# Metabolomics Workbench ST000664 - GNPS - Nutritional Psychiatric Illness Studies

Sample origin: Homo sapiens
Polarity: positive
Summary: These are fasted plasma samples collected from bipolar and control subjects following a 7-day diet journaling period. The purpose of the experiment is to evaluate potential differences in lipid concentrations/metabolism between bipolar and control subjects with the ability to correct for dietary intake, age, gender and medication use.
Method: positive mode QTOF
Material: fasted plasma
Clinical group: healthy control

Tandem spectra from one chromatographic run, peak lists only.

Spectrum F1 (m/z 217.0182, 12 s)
(54.984 48) | (56.962 25) | (71.949 29) | (98.970 1000) | (114.910 26) | (116.981 26) | (155.059 84) | (157.009 175) | (158.003 621) | (173.069 73) | (176.010 26)

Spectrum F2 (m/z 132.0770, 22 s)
(68.046 56) | (69.042 54) | (69.067 23) | (72.053 34) | (86.055 125) | (86.067 22) | (86.093 497) | (87.053 41) | (87.079 23) | (90.051 1000) | (114.060 112) | (115.042 35)

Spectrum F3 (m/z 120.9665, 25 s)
(61.040 731) | (61.069 439) | (61.952 147) | (120.965 1000)

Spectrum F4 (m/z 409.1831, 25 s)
(112.896 89) | (114.894 167) | (136.942 47) | (138.939 19) | (210.872 28) | (212.868 78) | (212.969 6) | (234.917 25) | (236.913 16) | (268.833 10) | (308.850 44) | (310.848 282) | (409.183 1000)

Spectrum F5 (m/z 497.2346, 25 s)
(136.940 1000) | (202.969 21) | (218.944 660) | (234.917 490) | (300.946 295) | (316.920 902) | (332.893 179) | (398.923 302) | (414.899 61) | (497.235 550)

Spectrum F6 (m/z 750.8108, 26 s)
(112.897 138) | (136.940 147) | (218.948 83) | (234.920 151) | (276.905 71) | (292.875 1000) | (300.945 126) | (308.850 163) | (316.919 334) | (332.892 201) | (374.873 111) | (390.858 112) | (398.921 185) | (414.899 144) | (456.869 78) | (456.881 80) | (472.855 541) | (480.918 84) | (488.835 203) | (496.891 124) | (554.682 72) | (554.858 401) | (570.829 774) | (578.883 73) | (586.803 161) | (594.892 189) | (652.832 582) | (750.804 995)

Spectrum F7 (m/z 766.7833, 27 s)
(112.895 85) | (136.940 94) | (210.881 38) | (218.941 68) | (234.914 150) | (292.875 767) | (300.939 60) | (308.849 288) | (316.924 286) | (332.895 144) | (334.888 34) | (390.850 194) | (414.896 81) | (472.855 423) | (488.826 424) | (496.895 117) | (504.797 45) | (512.875 89) | (570.829 668) | (570.894 55) | (586.806 488) | (586.840 86) | (594.879 113) | (602.779 67) | (610.842 68) | (668.713 37) | (668.804 497) | (766.786 1000)

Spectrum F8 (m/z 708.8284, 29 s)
(136.938 289) | (176.873 106) | (218.941 206) | (234.918 577) | (316.917 699) | (332.894 720) | (368.853 72) | (414.897 461) | (414.912 65) | (426.140 58) | (427.147 58) | (430.870 117) | (512.872 1000) | (528.851 216) | (528.902 216) | (610.775 70) | (610.846 889) | (610.880 45) | (612.756 163) | (708.820 471)

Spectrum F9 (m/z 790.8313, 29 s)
(136.939 109) | (176.876 134) | (218.943 206) | (234.918 463) | (300.941 150) | (316.919 628) | (332.895 570) | (387.177 185) | (398.915 80) | (414.892 451) | (414.968 82) | (426.140 83) | (496.894 643) | (512.875 588) | (513.082 61) | (534.868 124) | (594.787 98) | (594.879 591) | (594.898 98) | (610.851 542) | (610.906 166) | (692.740 212) | (692.843 282) | (692.877 230) | (692.902 177) | (730.833 290) | (730.867 73) | (790.827 1000)

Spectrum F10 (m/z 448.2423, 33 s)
(59.062 204) | (60.058 11) | (60.066 60) | (61.069 12) | (69.035 34) | (81.033 14) | (105.068 19) | (119.083 40) | (121.069 14) | (129.055 13) | (133.065 265) | (135.076 17) | (151.078 14) | (254.134 19) | (279.120 72) | (297.132 344) | (346.192 29) | (369.168 30) | (387.176 59) | (388.085 31) | (394.279 15) | (413.188 66) | (430.015 24) | (430.311 24) | (431.193 113) | (431.208 102) | (431.257 24) | (448.237 1000)

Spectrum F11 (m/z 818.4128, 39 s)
(119.084 120) | (135.079 26) | (281.138 58) | (387.179 245) | (404.204 147) | (415.211 1000) | (432.237 503) | (818.405 209)

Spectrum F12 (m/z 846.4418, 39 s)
(119.085 107) | (135.079 30) | (281.138 64) | (415.211 1000) | (432.237 433) | (846.442 168)

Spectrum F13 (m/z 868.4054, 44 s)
(453.167 1000) | (454.171 952)

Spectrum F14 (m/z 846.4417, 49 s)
(119.086 92) | (135.080 25) | (281.138 50) | (415.211 1000) | (432.238 254) | (846.438 107)

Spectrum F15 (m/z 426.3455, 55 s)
(59.063 114) | (89.061 82) | (93.068 28) | (133.088 66) | (149.065 25) | (171.172 25) | (177.111 98) | (267.125 18) | (279.126 104) | (283.173 235) | (297.139 199) | (353.198 72) | (373.271 37) | (389.988 92) | (390.331 29) | (390.345 19) | (390.360 38) | (391.295 38) | (408.270 39) | (408.374 39) | (409.315 844) | (426.344 1000)

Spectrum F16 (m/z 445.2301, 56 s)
(59.062 1000) | (95.089 30) | (119.084 88) | (341.015 140) | (343.121 70)

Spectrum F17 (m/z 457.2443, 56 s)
(59.062 1000) | (119.083 150) | (133.103 139) | (135.079 96) | (159.121 70) | (161.133 421) | (180.979 130) | (198.984 51) | (232.977 46) | (256.963 36) | (279.228 40) | (280.238 40) | (314.993 171) | (323.185 43) | (337.197 97) | (376.328 79) | (386.303 80) | (396.860 36) | (396.922 84) | (396.990 129) | (397.120 42) | (397.130 81) | (397.223 36) | (404.320 73) | (422.342 115) | (440.264 227) | (440.333 63) | (440.352 47)

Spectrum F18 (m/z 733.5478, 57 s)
(59.052 13) | (117.089 24) | (117.096 12) | (133.083 14) | (175.135 8) | (233.175 29) | (291.215 28) | (365.135 66) | (437.190 143) | (453.190 13) | (533.323 14) | (716.506 73) | (716.533 38) | (733.548 1000)

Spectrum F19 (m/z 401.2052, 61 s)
(59.062 746) | (281.047 29) | (296.956 75) | (341.077 32) | (349.285 65) | (365.276 33) | (401.201 1000)

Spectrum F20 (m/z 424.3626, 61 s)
(59.064 71) | (89.060 117) | (116.970 27) | (149.022 143) | (152.988 31) | (177.111 25) | (191.144 68) | (195.036 525) | (195.119 207) | (230.247 1000) | (239.151 217) | (279.162 41) | (365.140 93) | (407.152 125) | (407.332 550) | (424.360 520)

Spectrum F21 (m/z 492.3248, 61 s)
(59.062 361) | (60.060 78) | (104.105 51) | (104.113 51) | (184.068 438) | (307.095 66) | (363.154 143) | (363.178 656) | (419.219 205) | (419.242 154) | (474.289 164) | (475.303 1000)

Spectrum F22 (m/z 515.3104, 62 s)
(59.063 186) | (100.111 30) | (100.119 18) | (101.114 39) | (119.083 24) | (195.034 13) | (195.041 21) | (394.968 18) | (416.215 19) | (480.365 13) | (498.370 79) | (515.310 1000)

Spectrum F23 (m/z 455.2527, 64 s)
(59.062 561) | (119.083 11) | (263.130 15) | (397.206 12) | (455.255 1000)

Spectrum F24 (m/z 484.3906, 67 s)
(88.076 40) | (89.058 53) | (119.084 32) | (133.085 101) | (151.150 24) | (177.113 83) | (263.126 130) | (263.240 42) | (290.263 25) | (305.242 25) | (315.265 21) | (317.250 21) | (319.225 45) | (327.201 217) | (385.361 32) | (389.341 61) | (397.203 127) | (403.356 408) | (405.339 23) | (405.376 23) | (413.340 305) | (421.367 171) | (431.351 618) | (449.360 509) | (467.366 1000) | (484.384 892)

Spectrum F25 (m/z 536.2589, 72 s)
(105.071 197) | (129.055 79) | (131.094 35) | (133.065 124) | (149.045 25) | (237.126 24) | (277.217 51) | (279.122 174) | (279.138 43) | (326.964 77) | (339.232 38) | (355.262 29) | (393.078 20) | (397.170 31) | (399.183 82) | (405.293 51) | (483.383 94) | (501.384 57) | (501.400 153) | (519.241 1000) | (536.264 588)

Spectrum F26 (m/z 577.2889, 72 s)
(59.062 101) | (89.062 9) | (104.109 13) | (133.091 9) | (147.088 5) | (165.094 11) | (195.045 8) | (233.183 8) | (278.215 14) | (419.167 6) | (419.180 23) | (419.208 6) | (516.960 13) | (517.302 13) | (560.386 104) | (577.289 1000)

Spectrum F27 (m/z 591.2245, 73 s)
(59.061 26) | (116.968 98) | (152.986 32) | (195.036 1000) | (532.236 20) | (532.256 103)

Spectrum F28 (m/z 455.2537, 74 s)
(59.063 739) | (395.220 18) | (401.972 24) | (419.347 43) | (420.329 18) | (455.252 1000)

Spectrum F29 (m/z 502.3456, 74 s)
(59.063 51) | (88.075 125) | (133.091 115) | (279.236 222) | (361.250 95) | (361.274 1000) | (422.373 68) | (449.357 422) | (484.278 73) | (485.359 146) | (485.374 402) | (485.403 329) | (493.822 442) | (493.851 221)

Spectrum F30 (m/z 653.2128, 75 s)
(59.064 129) | (556.448 30) | (653.213 1000)

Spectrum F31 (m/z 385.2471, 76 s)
(59.062 750) | (119.077 77) | (119.086 52) | (215.046 173) | (385.252 1000)

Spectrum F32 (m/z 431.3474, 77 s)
(59.062 610) | (116.969 21) | (195.034 107) | (237.081 165) | (396.299 20) | (414.286 64) | (431.349 1000)

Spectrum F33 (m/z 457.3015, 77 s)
(59.063 388) | (60.064 14) | (119.085 20) | (161.130 176) | (281.136 63) | (314.988 50) | (346.017 17) | (396.989 102) | (397.226 56) | (399.252 215) | (421.360 38) | (457.302 1000)

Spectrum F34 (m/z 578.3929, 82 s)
(104.107 21) | (184.073 149) | (502.327 58) | (520.338 1000) | (578.391 103)

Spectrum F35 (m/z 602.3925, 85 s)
(104.107 38) | (184.073 105) | (526.328 58) | (544.336 1000) | (602.393 91)

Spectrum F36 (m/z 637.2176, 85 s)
(59.062 128) | (133.085 18) | (317.255 14) | (520.335 9) | (577.368 28) | (620.434 269) | (637.221 1000)

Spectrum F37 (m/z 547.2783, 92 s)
(59.062 119) | (89.060 56) | (121.065 37) | (133.085 97) | (134.089 27) | (165.090 45) | (166.093 23) | (177.112 51) | (178.116 22) | (184.072 140) | (185.078 31) | (209.117 29) | (247.205 55) | (248.209 66) | (291.230 78) | (292.234 138) | (335.259 23) | (336.261 45) | (403.231 95) | (404.236 150) | (529.366 83) | (530.376 1000) | (547.278 726)

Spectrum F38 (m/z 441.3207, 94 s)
(59.062 366) | (59.072 74) | (69.072 16) | (71.087 63) | (81.070 17) | (85.100 40) | (89.063 90) | (121.059 58) | (121.066 21) | (133.086 121) | (165.094 124) | (177.112 103) | (271.148 111) | (291.230 131) | (315.174 353) | (315.190 128) | (348.731 72) | (432.802 100) | (441.315 1000)

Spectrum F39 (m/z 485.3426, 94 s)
(89.061 59) | (121.064 74) | (133.084 72) | (147.077 12) | (149.096 47) | (195.037 107) | (209.114 42) | (247.200 113) | (261.115 31) | (291.231 180) | (359.204 227) | (425.147 89) | (425.173 39) | (432.353 149) | (443.156 60) | (450.371 81) | (468.383 166) | (485.345 1000)

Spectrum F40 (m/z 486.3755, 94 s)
(97.105 24) | (123.115 26) | (137.094 31) | (165.084 30) | (171.132 39) | (245.231 33) | (263.237 27) | (291.230 135) | (303.266 34) | (315.170 23) | (327.257 30) | (331.332 36) | (333.280 42) | (349.349 55) | (367.351 83) | (367.366 41) | (379.345 32) | (391.354 78) | (397.343 67) | (405.373 85) | (409.373 73) | (415.357 568) | (426.150 31) | (433.366 652) | (441.321 41) | (451.377 141) | (469.386 1000) | (486.382 912)

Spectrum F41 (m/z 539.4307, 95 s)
(109.102 29) | (141.133 33) | (163.110 26) | (167.148 35) | (205.155 29) | (221.152 81) | (223.169 113) | (263.239 44) | (321.291 37) | (343.260 63) | (345.296 38) | (359.291 25) | (361.276 52) | (375.365 133) | (391.358 122) | (408.322 104) | (457.380 29) | (457.404 73) | (467.389 104) | (485.388 60) | (486.398 128) | (503.411 376) | (504.396 31) | (504.419 149) | (521.415 1000) | (522.423 31) | (522.437 117) | (539.427 373)

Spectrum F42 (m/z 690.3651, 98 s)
(184.073 101) | (478.330 63) | (496.338 1000) | (690.368 148)

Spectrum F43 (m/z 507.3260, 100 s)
(104.106 18) | (184.074 62) | (240.103 12) | (313.274 18) | (366.905 7) | (419.248 5) | (459.244 104) | (478.305 9) | (478.326 19) | (480.290 16) | (490.233 16) | (496.341 189) | (507.326 1000)

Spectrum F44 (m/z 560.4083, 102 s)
(71.087 9) | (85.102 8) | (89.060 24) | (104.108 8) | (121.064 9) | (133.086 59) | (162.953 14) | (165.091 22) | (177.110 22) | (184.077 9) | (209.116 21) | (211.130 16) | (221.136 19) | (261.219 51) | (265.159 8) | (305.246 78) | (315.175 18) | (331.256 11) | (349.279 32) | (359.210 9) | (375.244 10) | (403.231 88) | (437.205 38) | (459.245 11) | (501.233 63) | (518.306 9) | (543.390 362) | (560.416 1000)

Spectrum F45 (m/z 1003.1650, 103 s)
(104.107 10) | (184.073 10) | (459.247 7) | (478.333 12) | (479.335 5) | (496.339 71) | (497.315 7) | (497.347 22) | (510.359 10) | (518.318 36) | (519.336 8) | (991.672 142) | (992.675 91) | (999.935 7) | (1003.158 1000)

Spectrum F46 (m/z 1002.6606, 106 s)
(104.106 12) | (184.071 15) | (327.000 7) | (459.240 7) | (478.329 15) | (496.344 142) | (497.336 10) | (498.361 10) | (499.343 21) | (510.358 19) | (518.326 93) | (534.290 39) | (534.313 7) | (536.304 9) | (755.001 13) | (910.531 22) | (991.668 307) | (992.669 12) | (1002.652 1000)

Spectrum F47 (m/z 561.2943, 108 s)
(59.063 101) | (104.105 11) | (177.122 6) | (306.250 5) | (404.224 5) | (502.238 50) | (505.276 5) | (518.323 8) | (519.315 7) | (544.391 44) | (559.492 7) | (561.298 1000)

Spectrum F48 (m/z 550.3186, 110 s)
(119.085 375) | (133.065 73) | (135.080 41) | (175.062 25) | (184.073 227) | (235.148 47) | (237.163 219) | (279.123 70) | (297.134 51) | (309.134 147) | (399.219 54) | (413.198 89) | (447.263 33) | (505.252 25) | (533.288 1000) | (550.325 976)

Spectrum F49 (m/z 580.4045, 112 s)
(104.107 20) | (184.073 122) | (504.344 66) | (522.355 1000) | (580.408 101)

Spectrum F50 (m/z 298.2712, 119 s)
(59.064 6) | (98.976 7) | (136.926 52) | (175.095 10) | (195.035 21) | (196.908 73) | (196.923 31) | (214.946 32) | (245.153 12) | (256.957 24) | (263.235 60) | (280.225 49) | (298.272 1000)

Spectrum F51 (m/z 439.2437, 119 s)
(135.079 30) | (161.130 32) | (207.098 24) | (239.144 41) | (240.154 44) | (263.128 56) | (305.181 34) | (319.194 1000) | (320.188 24) | (320.202 72) | (337.203 150) | (379.217 234)
